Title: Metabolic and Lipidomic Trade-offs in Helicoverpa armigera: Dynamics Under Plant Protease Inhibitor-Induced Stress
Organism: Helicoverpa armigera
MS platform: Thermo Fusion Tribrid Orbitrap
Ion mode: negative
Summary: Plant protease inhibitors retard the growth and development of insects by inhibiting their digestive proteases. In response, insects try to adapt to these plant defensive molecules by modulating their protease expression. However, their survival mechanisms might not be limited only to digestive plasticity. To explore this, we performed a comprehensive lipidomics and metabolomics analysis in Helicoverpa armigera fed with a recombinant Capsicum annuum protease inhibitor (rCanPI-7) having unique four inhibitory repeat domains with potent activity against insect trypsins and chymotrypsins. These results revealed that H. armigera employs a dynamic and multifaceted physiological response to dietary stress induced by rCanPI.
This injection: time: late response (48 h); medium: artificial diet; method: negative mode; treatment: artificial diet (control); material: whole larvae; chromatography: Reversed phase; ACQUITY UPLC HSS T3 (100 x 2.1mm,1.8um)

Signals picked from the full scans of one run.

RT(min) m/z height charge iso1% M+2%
8.54 712.5013 1.7e4 - - -
8.54 554.8054 1.6e4 - - -
8.54 322.9137 1.4e4 - - -
8.54 328.8611 1.2e4 - - -
8.54 747.5155 1.2e4 - - -
8.54 351.2517 1.0e4 - - -
8.54 690.7806 9.0e3 - - -
8.56 925.5157 7.3e4 1 44 -
8.56 447.3480 4.9e4 1 33 -
8.56 329.2698 2.0e4 - - -
8.56 564.4039 1.7e4 1 41 -
8.56 325.1844 1.7e4 - - -
8.56 390.8918 1.2e4 - - -
8.56 458.8792 1.1e4 - - -
8.56 683.4659 9.2e3 - - -
8.59 309.2800 2.1e4 - - -
8.59 409.2052 1.6e4 - - -
8.59 1199.8718 1.3e4 - - -
8.59 249.9639 1.2e4 - - -
8.59 1083.4742 9.5e3 - - -
8.59 526.8763 9.4e3 - - -
8.62 1000.6157 5.0e4 1 60 25
8.62 1097.5800 4.1e4 1 77 26
8.62 773.5306 2.7e4 - - -
8.62 1055.6148 2.3e4 1 81 43
8.62 1039.6290 2.1e4 1 75 -
8.62 983.5873 2.0e4 - - -
8.62 506.2431 1.8e4 1 44 -
8.62 1019.5635 1.7e4 1 71 -
8.62 860.5669 1.4e4 - - -
8.62 879.5037 1.3e4 1 46 -
8.62 427.2153 1.2e4 - - -
8.62 763.4991 1.2e4 1 66 -
8.62 322.9043 1.0e4 - - -
8.62 1087.5513 9.6e3 - - -
8.65 468.8967 4.7e4 - - -
8.65 841.5183 1.5e4 1 52 -
8.65 588.1705 1.1e4 - - -
8.65 864.5976 1.1e4 - - -
8.68 1075.5822 6.1e4 1 71 34
8.68 1043.5119 2.0e4 1 57 -
8.68 633.4854 1.3e4 - - -
8.68 737.4312 1.3e4 - - -
8.68 674.4390 1.2e4 - - -
8.68 359.1533 1.1e4 - - -
8.68 816.5402 9.8e3 - - -
8.71 565.4477 5.3e4 1 40 -
8.71 855.5032 3.6e4 - - -
8.71 439.3219 1.5e4 - - -
8.71 603.4519 1.5e4 - - -
8.71 557.2406 1.2e4 - - -
8.71 757.5225 1.0e4 - - -
8.71 857.5025 1.0e4 - - -
8.71 609.4014 9.2e3 - - -
8.74 844.5719 4.6e4 - - -
8.74 691.5036 3.8e4 1 47 56
8.74 818.5561 2.2e4 1 41 -
8.74 789.5146 1.5e4 1 54 -
8.74 727.4381 1.1e4 1 49 -
8.74 487.3793 1.0e4 - - -
8.74 755.5071 1.0e4 - - -
8.74 533.2796 9.0e3 - - -
8.77 607.4218 2.1e4 1 53 -
8.77 659.5012 1.8e4 1 48 -
8.77 622.7930 1.4e4 - - -
8.77 804.4827 1.2e4 - - -
8.77 597.3927 1.0e4 - - -
8.80 842.5558 4.9e4 1 50 -
8.80 715.5372 3.2e4 1 60 -
8.80 672.8594 2.7e4 - - -
8.80 548.4322 1.4e4 - - -
8.80 691.3113 1.3e4 - - -
8.80 566.9026 1.1e4 - - -
8.80 728.4879 9.4e3 - - -
8.80 809.4881 9.4e3 1 58 -
8.80 596.4876 9.1e3 - - -
8.80 345.1042 9.0e3 - - -
8.83 623.4168 3.6e4 1 42 -
8.83 623.3237 3.4e4 1 36 -
8.83 581.3520 3.0e4 1 39 -
8.83 677.5115 2.3e4 - - -
8.83 845.5752 2.1e4 - - -
8.86 703.5271 3.3e4 1 63 -
8.86 619.4220 3.0e4 - - -
8.86 739.5125 1.3e4 - - -
8.89 850.4640 1.9e4 1 51 -
8.89 651.4996 1.5e4 - - -
8.89 609.3916 1.4e4 - - -
8.89 539.3414 1.0e4 - - -
8.89 613.3875 9.6e3 - - -
8.92 639.4117 5.3e4 1 32 -
8.92 593.4067 4.2e4 1 42 -
8.92 589.9015 3.7e4 - - -
8.92 629.3828 2.4e4 - - -
8.92 707.3993 1.3e4 - - -
8.92 628.4330 1.2e4 - - -
8.92 780.4826 9.9e3 - - -
8.95 741.5530 6.5e4 - - -
8.95 754.5038 1.9e4 - - -
8.95 704.4417 1.5e4 - - -
